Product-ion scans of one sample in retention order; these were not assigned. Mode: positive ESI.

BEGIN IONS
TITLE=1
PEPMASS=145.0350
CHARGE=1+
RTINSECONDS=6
122.0191 100
84.9598 15
121.9661 10
97.0075 6
123.0227 2
126.9557 2
102.9704 2
104.0086 1
62.9293 1
78.9975 1
145.0352 1
END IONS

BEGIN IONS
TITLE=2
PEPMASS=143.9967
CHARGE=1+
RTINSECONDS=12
84.9597 100
122.0191 61
120.0234 35
102.9701 18
97.0074 13
121.9666 7
120.9811 5
56.9653 3
78.9973 2
102.9483 2
125.9646 2
84.9379 1
119.9515 1
102.0129 1
END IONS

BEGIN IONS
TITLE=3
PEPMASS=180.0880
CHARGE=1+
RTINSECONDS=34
180.0880 100
162.0551 20
134.0969 15
137.0594 7
END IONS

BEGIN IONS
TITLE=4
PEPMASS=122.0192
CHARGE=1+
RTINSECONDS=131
122.0191 100
97.0075 31
116.9660 8
72.9374 7
78.9971 6
99.0035 4
88.0234 2
80.9454 2
100.0239 2
84.9596 2
62.9292 2
60.9869 2
95.0493 2
79.0542 1
END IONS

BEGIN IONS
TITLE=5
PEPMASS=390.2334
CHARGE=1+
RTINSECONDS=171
390.2314 100
311.2006 19
348.7925 9
104.0186 9
73.9146 7
END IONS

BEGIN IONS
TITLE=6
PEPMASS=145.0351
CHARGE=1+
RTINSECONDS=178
122.0191 100
121.9661 21
97.0076 8
84.9597 7
118.0651 4
62.9294 4
105.0698 3
103.9556 3
104.0085 3
123.0226 2
117.0698 1
102.9703 1
END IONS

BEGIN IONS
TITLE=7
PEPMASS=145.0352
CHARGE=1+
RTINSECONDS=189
122.0191 100
121.9660 20
84.9596 7
97.0075 7
104.0085 4
62.9294 3
103.9555 3
117.0699 2
78.9972 1
105.0699 1
145.0352 1
END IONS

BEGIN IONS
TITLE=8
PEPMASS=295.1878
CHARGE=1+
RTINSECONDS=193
295.1862 100
151.9390 5
212.1737 5
128.0286 4
257.1534 4
END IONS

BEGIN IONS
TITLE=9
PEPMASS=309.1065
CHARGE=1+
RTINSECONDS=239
309.1065 100
159.0392 20
271.3341 2
154.0904 2
60.0923 1
END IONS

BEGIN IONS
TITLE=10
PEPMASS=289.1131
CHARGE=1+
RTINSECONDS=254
105.0035 100
90.9767 29
149.1323 6
81.0700 5
133.1013 4
107.0855 4
121.1017 4
87.9768 4
62.9820 3
225.0626 3
224.9938 3
103.8865 3
50.0139 2
END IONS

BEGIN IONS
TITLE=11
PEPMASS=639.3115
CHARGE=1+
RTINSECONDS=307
224.0657 100
335.1338 67
212.0657 22
313.1516 19
347.1346 19
337.1487 19
315.1670 7
336.1371 6
211.0582 4
224.0876 4
225.0698 4
348.1361 3
243.0493 3
210.0517 2
END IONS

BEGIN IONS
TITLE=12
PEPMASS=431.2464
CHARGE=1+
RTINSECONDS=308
431.2469 100
413.2385 36
80.9481 12
304.2921 7
399.8994 7
181.9029 6
END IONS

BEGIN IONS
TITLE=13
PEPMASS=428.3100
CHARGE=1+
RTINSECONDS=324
428.3132 100
159.1174 5
107.0859 4
135.1177 4
411.3280 4
262.7877 4
398.1295 4
279.7676 3
104.9587 3
210.1797 3
75.0759 3
101.0290 3
END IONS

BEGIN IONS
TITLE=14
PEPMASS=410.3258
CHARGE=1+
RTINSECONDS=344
357.2793 100
410.3232 63
335.1463 24
90.9766 15
50.0469 11
END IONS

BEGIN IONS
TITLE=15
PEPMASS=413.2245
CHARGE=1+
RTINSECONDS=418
345.2374 100
254.3058 11
346.2404 10
275.0119 9
351.8959 7
174.9577 6
END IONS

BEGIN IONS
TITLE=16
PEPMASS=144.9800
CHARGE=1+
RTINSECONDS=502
121.9660 100
62.9294 21
103.9554 13
144.9820 4
122.9697 1
END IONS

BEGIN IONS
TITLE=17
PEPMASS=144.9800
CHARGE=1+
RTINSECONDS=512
121.9660 100
62.9294 21
103.9554 13
144.9820 4
122.9698 1
END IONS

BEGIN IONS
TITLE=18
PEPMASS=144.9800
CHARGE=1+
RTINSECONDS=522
121.9660 100
62.9294 20
103.9554 13
144.9820 4
122.9696 1
END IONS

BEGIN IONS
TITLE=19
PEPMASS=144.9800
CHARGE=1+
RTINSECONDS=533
121.9660 100
62.9294 20
103.9554 14
144.9821 3
122.9701 1
END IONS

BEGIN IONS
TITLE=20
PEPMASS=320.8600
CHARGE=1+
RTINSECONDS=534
184.8887 100
87.9772 11
195.9703 11
59.9203 5
END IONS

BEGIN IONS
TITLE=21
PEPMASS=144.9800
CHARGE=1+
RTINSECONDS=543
121.9660 100
62.9294 21
103.9555 13
144.9821 4
122.9701 1
END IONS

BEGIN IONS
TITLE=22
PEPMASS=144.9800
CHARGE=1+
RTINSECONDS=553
121.9660 100
62.9294 19
103.9555 11
144.9821 3
80.9393 1
END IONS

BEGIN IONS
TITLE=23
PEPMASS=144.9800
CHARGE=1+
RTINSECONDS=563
121.9661 100
62.9294 18
103.9555 12
144.9822 4
122.9694 1
END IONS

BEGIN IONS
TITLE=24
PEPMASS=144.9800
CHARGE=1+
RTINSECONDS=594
121.9660 100
62.9294 18
103.9554 13
120.9644 2
144.9819 2
END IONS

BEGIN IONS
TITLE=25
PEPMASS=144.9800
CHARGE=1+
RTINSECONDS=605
121.9660 100
62.9294 20
103.9554 11
144.9821 2
120.9649 1
END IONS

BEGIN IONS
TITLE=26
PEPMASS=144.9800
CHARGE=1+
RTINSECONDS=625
121.9660 100
62.9294 21
103.9554 14
144.9819 4
END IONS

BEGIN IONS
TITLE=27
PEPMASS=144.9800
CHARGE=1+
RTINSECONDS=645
121.9661 100
62.9294 20
103.9555 11
144.9818 3
END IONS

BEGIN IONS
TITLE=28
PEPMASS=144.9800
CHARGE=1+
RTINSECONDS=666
121.9660 100
62.9294 19
103.9554 12
144.9818 4
END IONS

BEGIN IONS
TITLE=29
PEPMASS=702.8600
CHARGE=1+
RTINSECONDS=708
226.9512 100
158.9639 61
90.9765 59
362.9264 13
226.9287 3
294.9387 3
617.9507 2
151.9993 1
624.6500 1
425.5095 1
148.0110 1
90.0559 1
173.0078 1
END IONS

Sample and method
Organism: Rattus
Instrument: Q Exactive
Preparation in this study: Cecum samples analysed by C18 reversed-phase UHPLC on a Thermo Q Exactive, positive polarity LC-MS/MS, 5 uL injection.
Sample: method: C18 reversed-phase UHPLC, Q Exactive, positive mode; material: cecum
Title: SEED - Rat Cecum
Tags: SEED, CMI, rat, cecum
